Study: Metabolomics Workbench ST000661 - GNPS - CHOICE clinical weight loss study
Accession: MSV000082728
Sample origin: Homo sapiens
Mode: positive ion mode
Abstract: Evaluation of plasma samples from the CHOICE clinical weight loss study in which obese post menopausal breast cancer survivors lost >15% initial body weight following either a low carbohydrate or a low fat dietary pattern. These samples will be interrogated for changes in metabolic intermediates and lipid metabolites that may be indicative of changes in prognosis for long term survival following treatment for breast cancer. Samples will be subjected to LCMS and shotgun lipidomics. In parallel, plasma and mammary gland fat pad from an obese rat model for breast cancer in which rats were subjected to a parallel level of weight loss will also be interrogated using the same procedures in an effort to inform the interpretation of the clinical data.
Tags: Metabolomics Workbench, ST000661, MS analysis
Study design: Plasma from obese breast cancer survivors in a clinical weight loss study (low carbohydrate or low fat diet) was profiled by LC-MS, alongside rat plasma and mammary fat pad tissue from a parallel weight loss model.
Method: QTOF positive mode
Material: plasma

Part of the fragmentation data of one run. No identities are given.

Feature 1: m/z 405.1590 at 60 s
MZ|Int.
116.968|54
116.979|23
119.030|23
175.015|209
195.036|229
211.034|31
227.047|131
293.036|219
293.060|37
349.098|1000
349.124|20
405.158|554

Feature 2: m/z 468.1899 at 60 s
MZ|Int.
175.016|120
184.071|82
321.029|145
331.130|460
339.038|74
387.188|199
395.099|370
427.012|125
433.166|168
451.162|1000

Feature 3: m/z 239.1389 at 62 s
MZ|Int.
77.041|48
105.033|84
110.026|229
116.975|354
127.051|400
152.075|538
154.086|68
155.041|272
163.075|731
197.040|230
197.089|306
197.109|230
239.137|1000

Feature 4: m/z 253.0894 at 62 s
MZ|Int.
59.064|388
114.954|47
116.969|686
134.979|72
152.990|35
195.036|1000
253.090|128

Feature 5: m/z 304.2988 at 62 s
MZ|Int.
74.057|102
91.058|1000
111.116|125
113.059|409
118.079|193
199.169|167
202.996|337
212.232|259
212.242|166
213.975|346
227.122|267
256.260|473

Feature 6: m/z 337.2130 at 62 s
MZ|Int.
119.065|23
143.118|76
174.921|56
198.929|119
277.038|315
279.086|35
279.102|211
337.210|1000

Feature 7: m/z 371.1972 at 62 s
MZ|Int.
90.952|23
114.958|26
116.970|544
118.981|20
134.979|53
134.989|21
161.027|47
175.016|232
184.861|25
195.036|1000
231.079|56
237.080|28
259.072|30
268.951|247
280.992|31
295.006|63
310.996|101
311.019|22
311.197|32
314.150|33
315.135|376
329.008|285
353.049|69
371.198|263

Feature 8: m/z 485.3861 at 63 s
MZ|Int.
67.056|48
195.032|247
372.328|227
404.361|474
414.346|180
414.366|360
425.243|486
431.358|489
432.353|979
450.380|1000
468.376|765
485.384|389

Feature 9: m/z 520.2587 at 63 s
MZ|Int.
217.099|218
260.955|83
447.176|105
459.991|55
503.233|1000

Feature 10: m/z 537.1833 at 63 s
MZ|Int.
116.972|34
195.036|1000
425.109|130
478.113|259

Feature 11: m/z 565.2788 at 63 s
MZ|Int.
116.969|66
192.901|21
195.036|309
268.947|26
310.994|57
329.007|161
353.043|27
371.054|1000
506.234|41
565.283|211

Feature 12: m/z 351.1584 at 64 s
MZ|Int.
116.966|35
133.033|37
165.072|124
193.065|824
221.097|46
231.081|221
233.057|160
249.054|76
249.091|51
259.077|280
277.085|1000
277.120|27
295.094|222
351.161|363

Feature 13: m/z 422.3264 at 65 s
MZ|Int.
67.060|7
85.029|45
175.014|22
187.148|35
195.037|35
293.035|101
321.216|60
349.098|315
349.129|31
363.253|16
381.132|49
387.274|66
405.159|339
422.324|1000

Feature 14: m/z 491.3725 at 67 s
MZ|Int.
104.108|62
187.144|129
297.244|217
431.015|65
431.167|359
431.237|98
432.213|1000
432.245|262
437.331|66
449.197|267
455.402|67
473.370|479

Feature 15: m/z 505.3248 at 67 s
MZ|Int.
107.053|137
195.037|1000
217.098|390
227.121|199
337.017|485
347.154|616
393.091|218
423.126|272
423.134|952
423.144|136
443.334|139
444.991|697
445.204|139
487.336|583
489.055|146

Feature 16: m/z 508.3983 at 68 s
MZ|Int.
184.073|48
195.037|834
331.307|192
357.281|133
365.131|560
385.354|69
403.353|682
409.352|142
413.351|143
423.173|217
437.331|368
437.352|858
449.182|149
455.339|875
473.359|637
473.387|153
490.377|130
491.365|1000

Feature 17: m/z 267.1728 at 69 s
MZ|Int.
57.073|41
80.975|28
80.982|49
98.986|1000
147.120|44
149.035|22
155.043|228
165.058|23
211.108|104
267.170|271

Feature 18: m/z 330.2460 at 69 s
MZ|Int.
91.054|443
95.088|48
97.086|24
121.028|54
121.119|27
135.121|57
149.022|435
151.111|30
193.193|136
205.087|70
229.049|74
270.240|161
289.168|125
313.147|173
313.221|513
330.250|1000

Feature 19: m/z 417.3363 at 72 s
MZ|Int.
177.122|85
193.134|59
195.043|30
269.188|122
381.316|41
399.335|127
417.333|1000

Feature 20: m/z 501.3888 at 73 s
MZ|Int.
104.107|116
195.037|782
217.018|168
235.160|174
360.268|432
442.991|957
465.370|490
483.398|1000

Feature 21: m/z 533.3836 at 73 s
MZ|Int.
104.109|19
147.079|35
195.037|73
337.232|70
472.975|166
473.216|62
474.205|216
516.358|108
533.384|1000

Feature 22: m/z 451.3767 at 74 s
MZ|Int.
59.063|412
59.082|230
116.967|185
119.085|140
151.114|105
195.031|60
219.174|189
279.226|214
309.214|225
317.248|76
331.133|233
387.332|336
390.968|675
391.360|422
395.097|878
401.181|85
415.321|435
415.345|174
415.360|1000
415.981|261
451.374|136

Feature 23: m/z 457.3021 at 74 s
MZ|Int.
59.062|265
59.082|37
156.137|40
256.963|26
399.241|64
399.260|64
457.295|1000

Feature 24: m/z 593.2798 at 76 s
MZ|Int.
116.967|182
134.976|36
195.035|1000
195.057|30
399.245|74
399.262|74
476.270|27
533.260|21
533.284|28
534.259|92
576.222|30
593.285|958

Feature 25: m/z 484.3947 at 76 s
MZ|Int.
67.057|28
81.072|46
104.109|70
184.074|389
185.074|202
195.032|48
205.198|24
293.237|58
389.341|34
395.338|136
403.355|475
403.377|103
413.342|459
421.371|503
431.318|142
431.353|1000
449.309|36
449.362|961
466.319|37
467.342|184
467.370|543
467.399|111

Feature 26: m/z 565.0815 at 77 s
MZ|Int.
116.969|43
195.037|301
268.948|60
310.995|77
329.007|155
371.055|1000
565.080|61

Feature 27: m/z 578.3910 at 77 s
MZ|Int.
125.000|25
184.072|403
502.326|79
520.339|1000
578.386|76

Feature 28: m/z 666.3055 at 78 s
MZ|Int.
104.109|51
367.192|118
367.210|28
503.181|32
547.217|34
550.254|124
563.125|23
606.282|413
666.305|1000

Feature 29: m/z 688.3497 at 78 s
MZ|Int.
104.108|34
184.073|95
476.309|57
494.324|1000
520.348|33
585.196|46
688.352|312

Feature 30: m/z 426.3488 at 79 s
MZ|Int.
85.033|53
95.089|56
426.351|1000
